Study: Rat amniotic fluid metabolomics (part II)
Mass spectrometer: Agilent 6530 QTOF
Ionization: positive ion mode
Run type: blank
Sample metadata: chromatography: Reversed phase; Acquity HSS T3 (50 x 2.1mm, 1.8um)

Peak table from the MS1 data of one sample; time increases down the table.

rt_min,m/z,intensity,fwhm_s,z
1.17,111.531,6.2e3,5,-
1.17,105.015,4.2e3,6,-
1.17,149.025,4.1e3,4,-
1.18,84.045,2.1e4,5,1
1.18,91.019,1.6e4,6,-
1.18,259.093,1.3e4,4,1
1.18,122.028,1.1e4,32,-
1.18,214.003,6.8e3,6,-
1.18,125.529,3.7e3,6,-
1.19,145.028,4.6e3,18,1
1.20,191.023,6.5e3,12,-
1.22,269.161,1.3e4,9,1
1.23,230.158,6.5e3,22,-
1.23,233.148,5.8e3,4,-
1.24,148.096,1.7e4,15,-
1.24,153.040,2.2e4,8,-
1.24,132.066,1.0e4,4,-
1.24,179.048,9.5e3,46,-
1.24,90.055,6.6e3,4,-
1.25,170.014,5.5e3,14,-
1.26,174.993,7.2e3,8,-
1.26,294.175,5.1e3,5,-
1.27,147.069,4.3e3,7,-
1.27,215.138,3.7e3,11,-
1.28,140.067,5.4e3,7,-
1.28,156.981,4.7e3,5,-
1.28,202.118,4.1e3,11,-
1.29,123.043,1.1e4,6,-
1.29,220.036,8.8e3,6,-
1.29,119.049,6.5e3,5,-
1.29,147.043,7.3e3,7,-
1.30,369.224,6.5e3,15,-
1.30,248.147,3.6e3,5,-
1.31,219.140,8.1e3,5,-
1.32,221.095,2.5e4,5,1
1.32,267.059,5.3e3,7,-
1.32,200.127,4.4e3,15,-
1.32,243.077,4.4e3,5,-
1.32,235.116,4.0e3,3,-
1.33,113.034,9.9e3,5,-
1.34,245.076,5.3e3,4,1
1.37,69.070,8.1e3,11,-
1.41,241.155,7.3e3,25,1
1.42,284.500,1.5e4,5,3
1.42,249.054,6.9e3,7,1
1.43,426.246,7.1e3,5,2
1.46,233.148,4.4e3,6,-
1.47,274.096,3.9e3,12,-
1.47,233.143,3.8e3,5,-
1.48,432.238,1.4e4,9,1
1.48,247.053,6.5e3,12,-
1.48,405.191,5.3e3,5,1
1.48,454.219,3.8e3,9,-
1.49,231.084,2.1e4,12,1
1.50,205.064,1.0e4,6,-
1.50,307.045,5.7e3,21,-
1.52,216.055,7.3e3,11,-
1.54,301.143,4.7e3,10,1
1.54,145.034,3.7e3,8,-
1.55,322.188,1.8e4,7,1
1.55,477.105,4.4e3,12,-
1.56,176.066,6.3e3,12,-
1.60,249.054,8.6e3,5,-
1.60,276.144,4.7e3,5,-
1.62,199.084,8.8e3,4,-
1.63,129.065,6.0e3,5,-
1.65,126.039,9.4e3,6,-
1.65,85.015,6.2e3,6,-
1.65,176.045,5.0e3,5,-
1.65,105.528,1.3e4,5,-
1.65,215.028,9.4e3,6,-
1.65,168.064,9.1e3,9,-
1.65,150.050,8.3e3,5,2
1.65,130.066,6.5e3,7,-
1.65,174.125,4.4e3,4,-
1.66,126.037,8.7e3,5,-
1.67,342.841,5.4e3,4,3
1.67,261.144,4.3e3,11,-
1.68,194.118,5.3e3,49,-
1.71,154.052,1.6e4,5,1
1.71,166.031,3.9e3,3,-
1.72,173.078,8.4e3,6,1
1.74,189.008,1.3e4,7,-
1.74,149.018,4.8e3,12,-
1.74,124.029,4.4e3,4,-
1.75,160.076,1.1e4,11,1
1.75,221.092,4.2e3,9,-
1.78,175.048,2.6e4,13,-
1.80,137.047,1.4e4,7,1
1.80,291.071,1.4e4,5,1
1.81,307.046,7.8e3,6,1
1.81,116.056,7.5e3,7,-
1.83,58.066,2.5e4,8,1
1.83,206.027,6.7e3,7,-
1.83,544.091,4.3e3,6,1
1.83,361.058,3.6e3,6,1
1.84,184.048,1.2e4,5,-
1.84,522.109,7.2e3,6,1
1.84,246.012,6.7e3,8,-
1.84,350.086,3.6e3,15,-
1.85,145.033,2.3e4,9,1
1.85,73.012,5.3e3,9,-
1.85,168.101,3.9e3,7,-
1.90,182.079,6.3e3,4,-
1.90,261.144,6.0e3,4,-
1.90,294.150,4.0e3,6,-
1.91,249.054,6.0e3,5,1
1.93,189.123,7.0e3,6,-
1.94,174.992,4.2e3,36,-
1.95,262.166,9.7e3,6,1
1.96,398.192,3.9e3,5,3
1.97,298.896,8.0e3,4,2
1.97,299.146,5.3e3,5,-
1.97,212.092,3.7e3,7,-
2.01,216.100,3.8e3,9,2
2.02,141.959,1.9e4,46,-
2.02,465.246,7.9e3,7,1
2.02,224.615,6.4e3,6,-
2.03,203.139,1.3e4,7,-
2.05,169.047,7.7e3,6,-
2.06,184.042,4.7e3,9,-
2.07,158.003,5.5e3,37,-
2.10,458.273,9.6e3,6,1
2.15,167.056,1.1e4,11,-
2.16,192.066,2.8e4,9,1
2.17,183.052,4.2e3,4,-
2.20,343.168,8.4e3,4,3
2.22,247.129,2.5e4,9,1
2.22,152.070,1.7e4,5,-
2.22,350.085,1.1e4,4,1
2.22,183.528,4.5e3,5,-
2.23,196.028,3.9e3,14,-
2.24,173.078,2.3e4,10,1
2.25,367.151,7.7e3,11,1
2.30,167.014,5.5e3,43,-
2.32,182.985,5.4e3,45,1
2.33,110.010,4.0e3,46,-
2.34,346.158,2.8e4,4,3
2.34,279.101,4.3e3,5,-
2.35,172.977,1.0e4,43,-
2.35,167.055,6.4e3,5,-
2.35,126.983,4.3e3,34,-
2.44,166.978,4.3e3,3,-
2.45,204.006,5.0e3,8,-
2.45,189.036,6.6e3,7,-
2.47,534.166,1.1e4,6,1
2.47,103.023,1.0e4,8,1
2.47,250.003,8.5e3,8,1
2.47,369.080,5.2e3,7,-
2.47,210.015,4.6e3,7,-
2.47,311.090,4.2e3,7,1
2.50,233.583,3.7e3,4,-
2.53,84.931,2.3e4,9,-
2.58,132.102,6.7e3,44,-
2.58,189.040,3.7e3,3,-
2.60,240.102,1.1e4,5,-
2.60,262.085,5.6e3,5,-
2.62,293.098,1.4e4,51,-
2.62,100.076,7.7e3,5,-
2.64,305.086,8.2e3,6,1
2.64,350.672,5.6e3,4,2
2.65,246.144,3.6e3,7,-
2.70,141.959,1.9e4,158,-
2.72,233.619,2.7e4,6,2
2.72,337.105,3.8e3,52,-
2.75,168.063,6.8e3,7,-
2.76,157.083,9.5e3,6,-
2.78,290.170,8.6e3,8,3
2.79,311.124,9.0e3,5,1
2.80,169.096,7.0e3,8,1
2.82,199.107,4.2e3,8,1
2.85,182.985,5.3e3,59,-
2.88,300.672,6.5e3,4,2
2.89,189.123,3.8e3,10,1
2.98,282.120,4.1e3,5,1
2.99,253.980,7.2e3,6,-
3.00,233.150,4.1e3,7,1
3.02,423.719,5.4e3,4,2
3.05,116.027,5.0e3,7,-
3.05,325.117,4.4e3,5,-
3.07,171.063,6.5e3,6,-
3.15,146.118,7.3e3,6,1
3.16,284.820,4.2e3,5,3
3.22,166.084,9.3e3,7,-
3.25,237.159,5.5e3,7,2
3.25,426.208,4.0e3,7,-
3.26,426.407,4.8e3,8,-
3.27,220.119,1.0e4,10,1
3.27,242.101,6.8e3,5,1
3.27,134.059,4.4e3,6,-
3.29,292.990,7.5e3,6,1
3.40,59.050,4.5e3,6,-
3.40,219.054,7.3e3,6,1
3.41,203.036,7.9e3,3,-
3.42,435.696,8.8e3,5,2
3.43,146.118,1.4e4,5,1
3.43,280.130,8.6e3,8,1
3.44,267.171,8.1e3,7,1
3.45,629.268,2.4e4,5,1
3.45,151.040,1.4e4,7,2
3.45,315.139,1.1e4,6,2
3.45,100.112,4.9e3,5,-
3.45,261.013,2.2e4,5,1
3.45,130.527,1.5e4,7,-
3.45,110.012,8.4e3,8,-
3.45,343.100,8.0e3,6,1
3.45,80.948,7.5e3,5,-
3.45,169.045,7.4e3,7,2
3.45,265.025,6.6e3,8,-
3.45,200.046,4.9e3,5,2
3.45,271.042,4.5e3,7,-
3.45,306.129,4.0e3,10,2
3.46,163.036,5.4e3,8,-
3.46,438.045,4.2e3,5,1
3.47,337.098,3.8e3,2,-
3.48,61.008,1.1e4,10,-
3.48,198.046,3.9e3,10,-
3.51,171.061,4.0e3,6,-
3.51,253.152,3.9e3,6,-
3.55,595.282,2.4e4,5,1
3.55,228.082,1.2e4,8,-
3.55,573.299,1.0e4,4,1
3.55,161.086,6.7e3,7,-
3.55,230.077,3.7e3,8,-
3.55,217.105,1.6e4,8,1
3.55,223.107,4.9e3,7,-
3.55,197.129,3.8e3,6,-
3.56,146.060,2.0e4,7,-
3.56,144.080,8.7e3,7,-
3.56,651.224,7.1e3,6,1
3.56,133.080,5.0e3,7,-
3.56,118.071,4.2e3,4,-
3.56,245.053,3.8e3,5,-
3.57,229.075,2.6e4,8,-
3.57,159.091,2.3e4,6,-
3.57,132.083,1.3e4,5,-
3.57,413.179,9.3e3,5,1
3.57,431.169,8.8e3,7,1
3.57,147.060,6.8e3,7,1
3.57,130.065,6.4e3,7,-
3.57,447.135,5.7e3,6,1
3.58,289.050,1.0e4,7,-
3.58,243.053,9.0e3,8,-
3.58,143.071,4.7e3,7,-
3.58,145.079,3.7e3,6,-
3.63,312.131,4.4e3,8,1
3.64,334.113,6.2e3,4,-
3.70,264.628,1.3e4,5,2
3.70,166.122,5.6e3,5,-
3.71,139.073,1.3e4,5,-
3.74,197.128,3.6e3,6,-
3.75,215.096,1.2e4,4,1
3.76,219.054,1.9e4,5,1
3.76,107.542,5.7e3,6,-
3.76,142.966,3.9e3,97,-
3.77,59.050,1.1e4,5,1
3.80,131.523,3.8e3,5,-
3.86,242.102,1.0e4,5,-
3.87,376.195,3.6e3,4,-
3.88,352.181,1.2e4,4,-
3.89,276.136,8.1e3,5,-
3.90,185.128,2.4e4,6,1
3.93,295.161,3.7e3,4,-
4.03,320.174,4.0e3,6,3
4.03,197.068,3.9e3,6,-
4.04,261.149,1.6e4,4,3
4.04,391.220,1.2e4,4,2
4.04,261.483,6.6e3,5,3
4.05,244.154,6.7e3,7,1
4.06,160.133,1.5e4,5,1
4.06,181.082,4.7e3,4,-
4.07,285.101,7.7e3,8,1
4.09,60.081,9.3e3,5,-
4.10,188.071,1.3e4,6,1
4.10,515.263,1.1e4,4,1
4.14,195.114,8.4e3,6,-
4.17,222.427,4.3e3,4,-
4.17,333.138,4.0e3,7,2
4.18,627.321,1.3e4,6,1
4.18,314.165,6.5e3,6,-
4.19,309.683,1.3e4,4,2
4.19,202.086,4.3e3,4,-
4.21,265.026,5.7e3,5,-
4.21,203.055,5.3e3,4,-
4.21,253.143,2.2e4,4,2
4.21,320.855,7.2e3,4,3
4.21,505.277,4.9e3,4,1
4.24,194.116,9.5e3,6,-
4.24,355.074,4.2e3,4,-
4.25,136.073,1.2e4,5,1
4.25,114.092,1.1e4,5,1
4.27,272.047,4.8e3,6,1
4.28,211.056,9.4e3,3,-
4.29,261.145,2.0e4,9,1
4.29,175.034,1.1e4,10,1
4.29,250.065,5.0e3,5,-
4.30,251.071,1.2e4,9,-
4.31,215.023,9.0e3,9,-
4.31,226.017,4.8e3,8,1
4.32,193.095,1.4e4,5,-
4.33,135.102,8.0e3,4,-
4.36,158.117,1.9e4,5,1
4.36,147.058,1.3e4,4,1
4.40,203.054,2.6e4,5,1
4.41,225.103,5.7e3,3,-
4.42,416.864,7.5e3,5,3
4.45,231.171,1.3e4,6,1
4.46,227.176,1.5e4,4,1
4.46,198.045,8.6e3,5,1
4.46,97.037,5.0e3,5,-
4.55,132.004,3.7e3,48,-
4.56,247.172,8.4e3,6,-
4.56,132.102,4.0e3,66,-
4.57,267.145,5.4e3,5,-
4.57,239.643,4.3e3,4,2
4.59,337.105,3.8e3,74,-
4.63,205.793,5.9e3,4,-
4.64,308.185,3.6e3,4,2
4.66,233.064,5.4e3,4,-
4.69,215.023,9.9e3,9,-
4.69,189.530,4.3e3,5,2
4.70,251.071,1.2e4,8,1
4.70,175.034,9.8e3,8,1
4.71,242.062,3.7e3,10,-
4.71,267.044,3.7e3,10,-
4.71,321.064,3.7e3,4,-
4.71,275.110,5.4e3,4,1
4.71,226.017,4.8e3,8,-
4.72,333.707,1.7e4,4,2
4.75,377.223,9.9e3,4,2
4.75,251.818,7.3e3,3,3
4.77,113.986,4.6e3,7,-
4.77,162.056,3.9e3,7,-
4.78,155.013,1.5e4,7,1
4.78,345.850,7.7e3,4,3
4.78,269.143,7.3e3,4,2
4.78,218.015,7.1e3,7,-
4.78,259.041,6.8e3,8,1
4.78,273.382,6.3e3,4,-
4.78,196.041,4.3e3,8,-
4.78,403.206,4.3e3,5,1
4.79,537.774,9.9e3,4,2
4.79,325.685,5.5e3,4,2
4.79,545.756,5.2e3,4,2
4.82,548.764,6.8e3,6,2
4.83,239.149,5.6e3,5,1
4.84,232.151,1.3e4,4,3
4.86,183.099,6.3e3,9,1
4.90,412.740,1.0e4,4,2
4.90,284.140,8.5e3,5,2
4.90,126.984,7.4e3,158,-
4.93,110.009,4.6e3,98,-
4.94,339.201,5.0e3,4,3
4.95,265.800,4.5e3,5,3
4.96,265.797,4.5e3,5,3
5.01,172.977,1.3e4,97,-
5.01,132.004,3.8e3,33,-
5.02,295.129,2.1e4,9,1
5.02,277.133,4.6e3,5,1
5.06,194.118,4.0e3,51,-
5.11,167.013,1.0e4,98,-
5.11,280.154,5.0e3,4,-
5.12,158.004,5.6e3,98,-
5.13,192.106,4.1e3,5,-
5.15,259.088,3.7e3,5,1
5.21,303.071,4.4e3,4,1
5.24,268.164,2.8e4,5,1
5.24,201.133,2.0e4,4,1
5.24,173.138,1.4e4,4,-
5.24,510.309,4.7e3,4,-
5.24,351.863,4.2e3,4,3
5.25,263.647,6.9e3,4,-
5.26,462.265,3.9e3,4,-
5.30,93.055,9.7e3,5,1
5.31,273.076,6.0e3,7,-
5.31,138.063,1.6e4,6,-
5.31,120.054,1.4e4,6,-
5.32,206.058,7.3e3,6,1
5.32,274.083,4.3e3,5,-
5.35,309.031,7.5e3,7,1
5.36,232.995,1.1e4,7,1
5.43,170.028,5.8e3,7,-
5.45,126.992,6.9e3,15,-
5.46,351.858,6.8e3,4,3
5.49,265.158,1.1e4,5,1
5.49,291.150,9.8e3,4,1
5.49,61.011,4.1e3,5,-
5.56,309.025,4.5e3,10,1
5.57,414.740,1.7e4,4,2
5.58,197.131,2.8e4,5,1
5.69,315.864,6.5e3,4,3
5.71,312.142,1.5e4,4,3
5.71,459.724,4.7e3,4,2
5.71,467.708,3.6e3,5,2
5.72,378.225,3.9e3,5,2
5.73,351.685,8.8e3,7,2
5.73,142.968,3.8e3,52,-
5.87,279.042,1.4e4,4,1
5.87,158.048,1.1e4,5,2
5.87,560.743,1.0e4,6,2
